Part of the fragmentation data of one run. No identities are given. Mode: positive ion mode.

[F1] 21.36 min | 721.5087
184.018 = 1.00
185.078 = 0.05
661.712 = 0.02
703.428 = 0.02
721.499 = 0.21

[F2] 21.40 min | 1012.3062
147.066 = 0.09
149.045 = 0.23
221.086 = 0.16
223.064 = 0.13
225.044 = 0.12
237.080 = 0.78
267.000 = 0.29
281.052 = 0.44
285.011 = 0.48
299.063 = 0.30
341.019 = 0.60
355.071 = 1.00
359.030 = 0.46
429.091 = 0.12

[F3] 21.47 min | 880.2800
163.061 = 0.04
207.070 = 0.02
223.065 = 0.04
237.080 = 1.00
238.081 = 0.27
239.077 = 0.23
311.099 = 0.06
312.100 = 0.02
313.097 = 0.02

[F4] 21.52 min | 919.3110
492.555 = 0.43
768.745 = 0.20
769.877 = 0.13
818.737 = 0.88
819.659 = 0.10
833.615 = 0.14
834.798 = 1.00
848.474 = 0.08
858.665 = 0.20
859.720 = 0.37
860.787 = 0.62
861.753 = 0.29
887.906 = 0.09
901.835 = 0.14

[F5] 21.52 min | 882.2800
163.061 = 0.05
223.064 = 0.04
225.060 = 0.02
237.080 = 1.00
238.081 = 0.46
239.077 = 0.58
240.078 = 0.11
241.073 = 0.04
311.100 = 0.05
312.100 = 0.04
313.096 = 0.06

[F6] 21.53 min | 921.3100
464.376 = 0.17
492.558 = 0.45
817.747 = 0.15
820.894 = 0.20
835.720 = 0.31
836.755 = 0.27
860.728 = 0.66
861.689 = 1.00
862.640 = 0.67
888.007 = 0.22
900.735 = 0.16
903.021 = 0.24
903.875 = 0.19
904.852 = 0.19

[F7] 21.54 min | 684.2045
149.045 = 0.30
207.033 = 0.08
221.085 = 0.44
225.044 = 0.27
239.096 = 0.16
281.052 = 0.18
285.011 = 0.19
299.063 = 0.13
341.019 = 1.00
355.071 = 0.70
359.030 = 0.78
400.986 = 0.17
429.090 = 0.42
475.005 = 0.08

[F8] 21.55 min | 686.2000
149.045 = 0.58
221.085 = 0.73
225.044 = 0.41
239.096 = 0.26
341.019 = 0.97
342.019 = 0.52
343.017 = 1.00
355.071 = 0.73
356.072 = 0.39
357.069 = 0.72
359.030 = 0.73
360.030 = 0.46
361.027 = 0.82
431.088 = 0.55

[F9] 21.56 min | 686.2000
221.156 = 0.03
341.095 = 0.08
342.071 = 0.05
343.014 = 0.08
355.050 = 0.11
356.077 = 0.08
357.076 = 0.15
429.095 = 0.42
430.145 = 0.36
431.079 = 1.00
447.102 = 0.03
669.275 = 0.03

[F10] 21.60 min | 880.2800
237.034 = 0.11
238.072 = 0.04
239.040 = 0.03
830.641 = 0.22
831.309 = 1.00

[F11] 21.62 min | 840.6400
184.018 = 1.00
185.011 = 0.21
186.081 = 0.06

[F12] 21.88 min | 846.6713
504.421 = 0.20
506.443 = 0.03
661.732 = 0.17
683.892 = 0.02
705.676 = 0.03
786.642 = 0.05
787.722 = 0.23
788.670 = 1.00
810.810 = 0.09
811.788 = 0.04
816.944 = 0.05
828.682 = 0.06
829.575 = 0.03
846.660 = 0.26

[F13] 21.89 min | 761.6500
184.099 = 1.00
185.053 = 0.19
186.046 = 0.03
742.710 = 0.13
743.715 = 0.05
761.642 = 0.03

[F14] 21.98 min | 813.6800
184.077 = 1.00
185.067 = 0.23
186.068 = 0.10
629.652 = 0.02
630.698 = 0.02
753.656 = 0.18
754.644 = 0.18
795.793 = 0.25

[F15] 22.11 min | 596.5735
143.171 = 0.77
194.194 = 0.83
249.243 = 0.95
361.784 = 0.72
381.325 = 0.81
401.091 = 0.96
419.919 = 1.00
433.791 = 0.90
547.269 = 0.91
585.019 = 0.85

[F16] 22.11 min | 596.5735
467.429 = 0.11
495.319 = 0.06
503.744 = 0.06
522.629 = 0.12
523.347 = 0.24
535.352 = 0.06
536.386 = 0.12
552.455 = 0.07
559.808 = 0.06
574.883 = 0.07
577.643 = 0.21
578.635 = 0.38
579.543 = 1.00
587.800 = 0.07

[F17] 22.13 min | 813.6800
184.090 = 1.00
185.055 = 0.29
186.105 = 0.10
754.745 = 0.02
795.757 = 0.33
796.757 = 0.07

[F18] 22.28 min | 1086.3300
355.059 = 0.26
577.098 = 0.19
627.379 = 0.23
798.498 = 0.22
860.758 = 0.26
883.757 = 0.19
924.771 = 0.24
936.130 = 0.28
949.916 = 0.18
1001.597 = 1.00
1026.893 = 0.86
1037.358 = 0.44
1051.190 = 0.37
1068.682 = 0.77

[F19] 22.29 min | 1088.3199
355.106 = 0.43
357.068 = 0.69
371.426 = 0.32
577.391 = 0.33
758.156 = 1.00
834.803 = 0.38
924.783 = 0.62
960.535 = 0.49
1030.821 = 0.41
1038.568 = 0.54
1039.273 = 0.70
1051.815 = 0.43
1053.460 = 0.43
1060.810 = 0.48

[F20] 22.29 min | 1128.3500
475.395 = 0.38
753.286 = 0.27
836.834 = 0.27
922.279 = 0.26
1043.479 = 1.00
1065.690 = 0.28
1068.076 = 0.65
1070.864 = 0.41
1082.759 = 0.51
1085.668 = 0.36
1092.862 = 0.39
1106.188 = 0.29
1110.338 = 0.43
1111.020 = 0.44

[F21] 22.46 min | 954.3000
163.061 = 0.04
207.070 = 0.02
223.065 = 0.04
237.080 = 1.00
238.081 = 0.24
239.077 = 0.18
311.099 = 0.06

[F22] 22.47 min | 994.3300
713.403 = 0.45
740.919 = 0.36
741.656 = 0.48
795.871 = 0.39
822.449 = 0.34
894.250 = 0.30
908.478 = 0.34
933.809 = 0.30
934.694 = 0.27
935.559 = 0.42
960.843 = 0.52
976.032 = 0.82
976.850 = 1.00
978.029 = 0.82

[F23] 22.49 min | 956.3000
163.061 = 0.04
223.065 = 0.04
224.067 = 0.02
237.080 = 1.00
238.081 = 0.44
239.077 = 0.53
240.078 = 0.08
311.099 = 0.04
312.101 = 0.02
313.097 = 0.04

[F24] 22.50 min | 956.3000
237.082 = 0.06
238.064 = 0.04
239.133 = 0.04
905.681 = 0.04
906.693 = 0.21
907.323 = 1.00

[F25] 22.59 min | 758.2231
147.066 = 0.15
149.045 = 0.61
221.085 = 0.46
225.044 = 0.29
239.096 = 0.15
281.052 = 1.00
285.011 = 0.12
299.063 = 0.75
341.019 = 0.70
344.978 = 0.15
355.071 = 0.49
359.030 = 0.54
415.038 = 0.59
429.090 = 0.19

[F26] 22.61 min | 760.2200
149.045 = 0.86
184.074 = 0.36
221.085 = 0.61
225.044 = 0.33
281.052 = 1.00
282.053 = 0.41
299.063 = 0.74
300.063 = 0.33
341.019 = 0.58
342.019 = 0.35
355.071 = 0.35
359.030 = 0.45
415.038 = 0.37
417.036 = 0.35

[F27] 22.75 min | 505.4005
235.201 = 0.03
240.245 = 0.15
263.223 = 0.03
392.838 = 0.03
407.254 = 0.33
408.188 = 0.07
445.194 = 0.07
447.256 = 0.06
462.515 = 0.06
487.450 = 0.18
488.446 = 0.10
496.830 = 0.20
497.523 = 0.05
505.395 = 1.00

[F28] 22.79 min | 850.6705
184.081 = 1.00
311.351 = 0.02
312.346 = 0.02
509.307 = 0.02
564.531 = 0.02
790.622 = 0.08
791.679 = 0.08

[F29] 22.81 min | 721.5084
152.119 = 0.16
153.840 = 0.14
159.115 = 0.17
169.133 = 0.18
172.038 = 0.15
184.074 = 1.00
273.813 = 0.16
416.740 = 0.20
422.199 = 0.16
429.494 = 0.16
471.275 = 0.16
533.195 = 0.16
616.585 = 0.18

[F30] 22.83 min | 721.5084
368.753 = 0.16
465.309 = 0.15
481.333 = 0.19
591.506 = 0.26
633.454 = 0.21
636.236 = 0.54
661.180 = 0.69
663.321 = 0.46
677.286 = 0.17
685.434 = 0.22
691.425 = 0.20
702.596 = 0.27
703.603 = 1.00
704.526 = 0.48

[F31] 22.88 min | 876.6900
183.986 = 1.00
590.552 = 0.03
817.610 = 0.02
859.675 = 0.02
876.695 = 0.19

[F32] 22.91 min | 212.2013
58.075 = 0.03
72.087 = 0.27
100.136 = 0.34
138.150 = 0.01
139.970 = 0.03
141.101 = 0.26
153.197 = 0.13
155.201 = 0.02
165.164 = 0.02
166.098 = 0.02
179.232 = 0.02
194.148 = 0.09
195.251 = 0.05
212.198 = 1.00

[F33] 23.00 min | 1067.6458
787.333 = 0.15
843.397 = 0.68
899.458 = 0.95
955.521 = 1.00
1011.585 = 0.22

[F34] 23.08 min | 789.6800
184.055 = 1.00
185.059 = 0.25
186.076 = 0.09
733.413 = 0.03
771.735 = 0.25

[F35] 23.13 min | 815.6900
184.036 = 1.00
185.015 = 0.23
186.020 = 0.08
796.706 = 0.04
797.703 = 0.27

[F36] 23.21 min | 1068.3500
529.154 = 0.08
741.033 = 0.04
756.809 = 0.05
759.697 = 0.11
784.516 = 0.15
787.570 = 0.28
939.696 = 0.05
950.614 = 0.10
956.638 = 0.21
983.588 = 0.05
1011.803 = 0.07
1012.814 = 1.00
1032.671 = 0.05
1050.037 = 0.14

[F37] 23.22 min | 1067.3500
695.572 = 0.02
955.566 = 0.13
1008.692 = 0.03
1009.626 = 0.03
1011.590 = 1.00
1031.891 = 0.02
1048.720 = 0.03
1049.488 = 0.03

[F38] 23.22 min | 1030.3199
163.061 = 0.05
207.070 = 0.03
223.065 = 0.06
224.065 = 0.02
225.056 = 0.03
237.080 = 1.00
238.081 = 0.40
239.077 = 0.35
240.078 = 0.07
241.074 = 0.02
311.099 = 0.04
312.100 = 0.03
313.097 = 0.03

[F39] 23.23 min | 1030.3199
237.041 = 0.06
238.043 = 0.02
239.076 = 0.03
979.720 = 0.13
980.519 = 0.47
981.301 = 1.00

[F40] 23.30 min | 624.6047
200.202 = 0.34
340.283 = 0.59
369.038 = 0.29
407.175 = 0.45
441.499 = 0.31
467.354 = 0.28
475.111 = 0.40
514.505 = 0.36
565.638 = 0.47
566.292 = 0.31
568.443 = 0.64
596.821 = 0.45
606.227 = 1.00
606.868 = 0.42

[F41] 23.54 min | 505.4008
179.151 = 0.19
283.172 = 0.10
385.423 = 0.08
407.263 = 1.00
408.405 = 0.13
417.340 = 0.08
445.100 = 0.23
447.124 = 0.27
469.473 = 0.15
486.666 = 0.08
487.417 = 0.86
488.291 = 0.43
496.932 = 0.64
497.559 = 0.42

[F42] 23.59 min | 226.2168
100.140 = 0.21
122.107 = 0.01
126.171 = 0.01
141.109 = 0.13
166.104 = 0.19
167.155 = 0.18
168.216 = 0.05
169.221 = 0.02
184.216 = 0.03
185.100 = 0.01
192.229 = 0.01
208.196 = 0.08
209.207 = 0.03
226.215 = 1.00

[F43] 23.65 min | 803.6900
184.028 = 1.00
185.051 = 0.29
186.037 = 0.09
743.535 = 0.02
785.753 = 0.30

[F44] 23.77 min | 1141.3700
311.087 = 0.30
554.771 = 0.24
694.634 = 0.27
831.634 = 0.25
859.359 = 0.32
874.775 = 0.26
901.265 = 0.60
960.042 = 0.26
1056.137 = 0.57
1059.245 = 0.24
1080.729 = 0.29
1081.794 = 0.29
1105.513 = 0.30
1123.186 = 1.00

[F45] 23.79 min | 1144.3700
515.104 = 0.34
522.328 = 0.23
526.517 = 0.33
819.443 = 0.21
888.918 = 0.21
909.311 = 0.34
983.029 = 0.26
1001.729 = 0.29
1058.984 = 0.21
1059.989 = 0.44
1068.043 = 0.36
1106.375 = 0.21
1108.298 = 0.27
1126.159 = 1.00

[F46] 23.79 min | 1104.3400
237.155 = 0.03
833.289 = 0.03
1054.583 = 0.24
1055.405 = 1.00

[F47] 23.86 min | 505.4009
355.226 = 0.03
391.267 = 0.03
417.084 = 0.04
429.328 = 0.03
445.112 = 0.05
447.193 = 0.12
461.017 = 0.03
469.305 = 0.07
471.051 = 0.03
487.324 = 0.21
488.371 = 0.18
496.899 = 0.29
497.570 = 0.09
505.405 = 1.00

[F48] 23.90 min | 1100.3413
237.098 = 0.02
755.490 = 0.02
756.503 = 0.04
830.338 = 0.02
1038.420 = 0.02
1051.145 = 0.08
1052.325 = 1.00

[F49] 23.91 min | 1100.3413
237.129 = 0.04
755.551 = 0.16
790.704 = 0.02
829.287 = 0.03
1040.061 = 0.02
1049.509 = 0.02
1051.179 = 1.00
1081.831 = 0.03

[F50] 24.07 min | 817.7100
184.066 = 1.00
185.035 = 0.28
186.037 = 0.08
798.786 = 0.03
799.765 = 0.31

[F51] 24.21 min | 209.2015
100.133 = 0.17
113.031 = 0.04
123.130 = 0.04
124.140 = 0.19
138.164 = 0.14
149.010 = 0.57
152.117 = 0.49
153.136 = 0.18
167.133 = 0.42
167.975 = 0.05
181.227 = 0.07
182.202 = 1.00
191.053 = 0.89
192.161 = 0.52

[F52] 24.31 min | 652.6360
283.302 = 0.13
297.218 = 0.24
350.351 = 0.14
356.434 = 0.13
483.217 = 0.09
491.345 = 0.11
494.213 = 0.11
579.389 = 0.11
590.084 = 0.15
592.428 = 0.17
594.513 = 0.31
625.002 = 0.11
634.458 = 0.80
635.545 = 1.00

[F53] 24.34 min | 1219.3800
555.369 = 0.50
649.627 = 0.36
693.444 = 0.47
844.908 = 1.00
854.853 = 0.43
917.658 = 0.47
1066.180 = 0.40
1070.127 = 0.42
1101.339 = 0.36
1134.105 = 0.57
1159.906 = 0.66
1177.201 = 0.91
1181.791 = 0.38
1201.229 = 0.67

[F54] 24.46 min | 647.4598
147.118 = 0.02
189.165 = 0.02
291.116 = 0.02
347.179 = 0.09
348.183 = 0.02
385.232 = 0.03
386.235 = 0.01
403.242 = 0.03
441.294 = 0.22
442.298 = 0.08
443.301 = 0.01
591.400 = 0.05
592.403 = 0.02
647.462 = 1.00

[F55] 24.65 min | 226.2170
86.102 = 0.95
99.073 = 0.03
100.129 = 1.00
127.111 = 0.09
141.166 = 0.50
150.185 = 0.20
154.176 = 0.04
155.120 = 0.03
165.134 = 0.04
166.129 = 0.98
167.165 = 0.71
184.201 = 0.08
208.200 = 0.20
209.132 = 0.12

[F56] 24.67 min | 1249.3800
146.846 = 0.05
163.062 = 0.05
223.065 = 0.11
237.080 = 1.00
238.081 = 0.17
239.077 = 0.09
244.979 = 0.05
289.745 = 0.05
491.952 = 0.05
924.624 = 0.05
947.431 = 0.05
1002.027 = 0.05
1171.746 = 0.07
1211.181 = 0.05

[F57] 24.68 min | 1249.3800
149.046 = 0.04
163.061 = 0.06
200.825 = 0.04
207.071 = 0.08
223.065 = 0.11
225.044 = 0.07
237.080 = 1.00
238.081 = 0.19
254.786 = 0.04
311.100 = 0.05
483.715 = 0.04
745.124 = 0.04
1177.764 = 0.04
1232.843 = 0.05

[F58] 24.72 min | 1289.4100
475.279 = 0.60
887.011 = 0.44
1090.159 = 0.74
1099.719 = 0.56
1123.741 = 0.47
1139.372 = 0.82
1191.184 = 0.44
1205.184 = 0.44
1211.996 = 0.65
1229.284 = 0.45
1238.704 = 0.61
1250.333 = 0.75
1271.542 = 1.00
1272.392 = 0.81

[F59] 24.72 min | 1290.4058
797.808 = 1.00
842.248 = 0.36
943.916 = 0.16
955.072 = 0.16
957.608 = 0.30
1008.402 = 0.44
1150.966 = 0.37
1218.128 = 0.83
1236.997 = 0.43
1241.424 = 0.38
1243.682 = 0.38
1250.461 = 0.75
1255.588 = 0.30
1256.629 = 0.42

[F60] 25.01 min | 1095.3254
476.353 = 0.17
622.449 = 0.22
636.630 = 0.14
787.603 = 0.21
886.851 = 0.13
911.100 = 0.11
969.456 = 0.13
1037.755 = 0.44
1075.053 = 0.49
1075.961 = 0.17
1076.894 = 0.12
1078.185 = 0.17
1079.078 = 1.00
1080.094 = 0.58

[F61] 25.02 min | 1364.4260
493.331 = 0.38
507.372 = 0.18
819.474 = 0.35
892.055 = 0.36
1021.394 = 0.46
1215.722 = 0.23
1279.230 = 0.90
1281.178 = 0.63
1305.195 = 0.94
1313.054 = 0.30
1324.028 = 0.83
1346.016 = 0.20
1347.084 = 0.84
1348.054 = 1.00

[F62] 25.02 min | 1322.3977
149.046 = 0.03
163.061 = 0.04
207.070 = 0.05
223.064 = 0.12
225.043 = 0.04
237.080 = 1.00
238.081 = 0.19
281.053 = 0.03
311.099 = 0.05

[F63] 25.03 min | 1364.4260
729.489 = 0.32
788.546 = 0.43
837.099 = 0.26
923.934 = 0.42
1040.094 = 0.35
1080.433 = 0.61
1214.133 = 0.96
1258.534 = 0.49
1279.386 = 0.56
1304.765 = 0.41
1305.955 = 0.89
1326.445 = 0.23
1346.198 = 1.00
1348.042 = 0.32

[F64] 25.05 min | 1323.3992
94.005 = 0.06
223.063 = 0.10
237.080 = 1.00
238.080 = 0.26
239.077 = 0.15
242.948 = 0.07
256.964 = 0.05
291.055 = 0.05
560.622 = 0.05
591.713 = 0.06
735.529 = 0.08
1089.581 = 0.06
1133.622 = 0.06
1301.451 = 0.05

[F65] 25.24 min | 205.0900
111.131 = 0.03
131.107 = 0.02
135.073 = 0.08
144.163 = 0.04
145.141 = 0.15
146.089 = 0.07
147.114 = 0.02
149.138 = 1.00
159.188 = 0.09
164.039 = 0.22
187.080 = 0.37

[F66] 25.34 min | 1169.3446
556.585 = 0.51
842.674 = 0.18
920.507 = 0.54
935.443 = 0.42
944.388 = 0.22
1085.612 = 0.24
1106.396 = 0.29
1109.179 = 0.66
1110.082 = 1.00
1122.252 = 0.22
1126.943 = 0.29
1134.976 = 0.42
1149.132 = 0.97
1154.199 = 0.47

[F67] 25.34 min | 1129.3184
267.101 = 0.12
281.050 = 0.33
282.049 = 0.10
341.069 = 0.23
355.071 = 0.92
356.062 = 0.41
357.130 = 0.28
429.090 = 1.00
430.096 = 0.56
431.051 = 0.54
503.062 = 0.20
504.113 = 0.18
505.096 = 0.19
1113.247 = 0.43

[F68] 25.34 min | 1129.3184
267.029 = 0.10
281.048 = 0.24
282.061 = 0.08
299.095 = 0.06
325.026 = 0.06
341.029 = 0.27
342.094 = 0.08
355.068 = 0.97
356.058 = 0.43
429.083 = 1.00
430.099 = 0.64
503.142 = 0.24
504.177 = 0.22
1112.201 = 0.38

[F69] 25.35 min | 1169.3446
519.442 = 0.66
763.716 = 0.36
783.759 = 0.30
935.453 = 0.24
947.454 = 0.29
1051.145 = 0.25
1068.806 = 0.30
1105.043 = 0.27
1111.112 = 0.59
1120.037 = 0.28
1134.199 = 0.91
1141.152 = 0.29
1151.960 = 1.00
1160.254 = 0.53

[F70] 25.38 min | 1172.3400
375.328 = 0.65
546.706 = 0.37
564.109 = 0.28
577.362 = 0.34
818.546 = 0.23
887.789 = 0.50
956.158 = 0.47
961.779 = 0.34
998.044 = 0.23
1087.878 = 0.31
1113.881 = 1.00
1115.824 = 0.32
1136.185 = 0.24
1141.865 = 0.32

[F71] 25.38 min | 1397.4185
113.123 = 0.06
201.210 = 0.05
223.065 = 0.13
237.080 = 1.00
238.082 = 0.19
239.075 = 0.08
322.401 = 0.07
334.147 = 0.05
470.976 = 0.05
516.571 = 0.06
528.130 = 0.05
683.647 = 0.06
789.599 = 0.06
1386.313 = 0.06

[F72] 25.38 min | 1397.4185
207.070 = 0.06
223.064 = 0.12
225.045 = 0.06
237.080 = 1.00
238.080 = 0.19
281.054 = 0.06
349.849 = 0.04
392.705 = 0.04
568.771 = 0.05
831.434 = 0.04
894.538 = 0.04
1021.036 = 0.04
1027.904 = 0.04
1219.305 = 0.05

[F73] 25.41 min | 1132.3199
281.066 = 0.21
341.062 = 0.19
343.145 = 0.25
355.043 = 0.76
356.066 = 0.55
357.146 = 0.69
358.103 = 0.23
429.114 = 0.68
430.131 = 0.71
431.111 = 1.00
432.149 = 0.51
503.192 = 0.23
505.169 = 0.27
1115.371 = 0.39

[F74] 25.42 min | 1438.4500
872.430 = 0.24
1129.105 = 0.52
1185.892 = 0.60
1224.638 = 0.37
1235.710 = 0.27
1306.801 = 0.29
1354.077 = 0.47
1356.977 = 0.63
1374.749 = 0.30
1400.456 = 0.25
1401.869 = 0.72
1406.984 = 0.41
1408.546 = 0.44
1420.448 = 1.00

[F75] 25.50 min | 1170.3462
749.525 = 0.17
826.427 = 0.14
990.904 = 0.18
1001.102 = 0.17
1061.554 = 0.12
1085.788 = 0.16
1111.086 = 0.47
1112.012 = 0.45
1112.927 = 0.23
1113.852 = 0.16
1114.914 = 0.95
1129.018 = 0.16
1152.751 = 0.62
1153.793 = 1.00

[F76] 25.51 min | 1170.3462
658.257 = 0.18
1069.420 = 0.15
1085.634 = 0.14
1110.178 = 0.29
1110.996 = 0.26
1111.883 = 0.14
1112.774 = 0.16
1113.952 = 1.00
1115.027 = 0.44
1133.799 = 0.21
1152.224 = 0.34
1153.074 = 0.13
1159.978 = 0.26
1161.433 = 0.22

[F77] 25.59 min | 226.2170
72.086 = 0.11
86.095 = 0.81
100.106 = 0.92
122.151 = 0.03
126.162 = 0.04
127.155 = 0.04
141.142 = 0.49
150.100 = 0.14
155.203 = 0.04
166.116 = 1.00
167.199 = 0.70
169.188 = 0.07
184.209 = 0.09
208.227 = 0.18

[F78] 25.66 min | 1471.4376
1127.440 = 0.03
1199.486 = 0.03
1200.427 = 0.05
1201.423 = 0.06
1421.618 = 0.19
1422.596 = 0.77
1423.468 = 1.00

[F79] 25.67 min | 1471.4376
136.884 = 0.05
223.064 = 0.15
237.080 = 1.00
238.081 = 0.10
247.258 = 0.05
262.745 = 0.05
417.958 = 0.06
469.846 = 0.07
566.168 = 0.05
675.617 = 0.05
886.706 = 0.05
1015.311 = 0.05
1069.305 = 0.06
1077.251 = 0.05

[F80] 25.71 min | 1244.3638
945.331 = 0.97
1017.210 = 0.75
1034.778 = 1.00
1187.449 = 0.24
1190.139 = 0.99
1202.291 = 0.23
1228.040 = 0.76

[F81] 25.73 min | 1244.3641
977.881 = 0.39
985.025 = 0.14
1006.134 = 0.29
1077.362 = 0.36
1199.787 = 0.42
1207.068 = 0.11
1207.921 = 0.47
1217.277 = 0.75
1220.564 = 0.13
1226.213 = 0.23
1227.060 = 1.00

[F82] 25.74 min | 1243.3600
379.290 = 0.07
864.679 = 0.07
909.803 = 0.15
971.972 = 0.07
1111.065 = 0.04
1124.756 = 0.06
1158.129 = 0.22
1158.796 = 0.07
1188.206 = 0.13
1210.830 = 0.19
1213.158 = 0.04
1225.161 = 1.00
1226.261 = 0.58
1227.051 = 0.08

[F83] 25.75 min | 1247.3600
505.057 = 0.26
617.358 = 0.19
904.471 = 1.00
1021.329 = 0.53
1032.803 = 0.38
1127.687 = 0.65
1188.890 = 0.19
1191.669 = 0.21
1208.139 = 0.34
1216.555 = 0.67
1228.141 = 0.64

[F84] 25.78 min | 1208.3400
152.997 = 0.54
161.157 = 0.48
283.877 = 0.72
344.728 = 0.62
356.723 = 0.56
465.321 = 0.62
532.430 = 0.53
595.990 = 0.55
665.510 = 0.49
927.500 = 0.51
1062.893 = 0.61
1193.309 = 1.00
1198.463 = 0.46

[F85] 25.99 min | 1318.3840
941.026 = 0.31
943.022 = 0.42
971.935 = 0.19
1108.286 = 0.25
1157.442 = 0.22
1170.110 = 0.64
1189.905 = 0.29
1240.568 = 0.71
1260.185 = 0.34
1274.360 = 0.47
1283.108 = 0.86
1291.630 = 0.46
1301.166 = 0.83
1302.080 = 1.00

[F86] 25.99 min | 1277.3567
149.045 = 0.79
207.033 = 0.22
221.085 = 1.00
225.044 = 0.85
239.096 = 0.38
267.000 = 0.24
281.052 = 0.93
282.053 = 0.25
285.010 = 0.43
299.062 = 0.81
341.019 = 0.66
342.019 = 0.23
355.071 = 0.73
359.030 = 0.48

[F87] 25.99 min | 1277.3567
149.045 = 0.80
221.085 = 0.90
225.044 = 0.74
239.096 = 0.32
267.000 = 0.31
281.052 = 1.00
285.011 = 0.49
299.063 = 0.56
341.019 = 0.64
355.071 = 0.67
356.070 = 0.25
359.029 = 0.59
400.985 = 0.23
415.038 = 0.28

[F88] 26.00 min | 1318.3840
966.998 = 0.41
1115.890 = 0.32
1132.205 = 0.36
1148.302 = 1.00
1151.555 = 0.36
1167.926 = 0.36
1186.627 = 0.30
1188.981 = 0.33
1257.899 = 0.28
1259.898 = 0.63
1273.086 = 0.45
1300.203 = 0.78
1300.965 = 0.88
1303.149 = 0.62

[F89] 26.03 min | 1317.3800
596.491 = 0.51
681.685 = 0.49
986.771 = 0.24
1007.959 = 1.00
1061.419 = 0.46
1140.040 = 0.68
1185.862 = 0.75
1189.436 = 0.55
1256.805 = 0.24
1299.775 = 0.83
1302.082 = 0.43
1303.893 = 0.43

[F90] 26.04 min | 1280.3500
281.149 = 0.47
341.111 = 0.31
355.102 = 1.00
356.106 = 0.93
357.073 = 0.87
429.066 = 0.94
430.082 = 0.65
431.192 = 0.69
432.116 = 0.35
503.113 = 0.52
504.145 = 0.41
505.134 = 0.67
1262.697 = 0.29
1263.415 = 0.38

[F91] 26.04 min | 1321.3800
912.925 = 0.58
1041.983 = 0.45
1117.881 = 0.78
1123.232 = 0.80
1128.235 = 0.42
1231.836 = 0.39
1253.064 = 0.33
1266.887 = 0.41
1268.468 = 1.00
1301.985 = 0.26
1303.022 = 0.38
1305.236 = 0.36

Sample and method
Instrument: LTQ Velos ETD
Run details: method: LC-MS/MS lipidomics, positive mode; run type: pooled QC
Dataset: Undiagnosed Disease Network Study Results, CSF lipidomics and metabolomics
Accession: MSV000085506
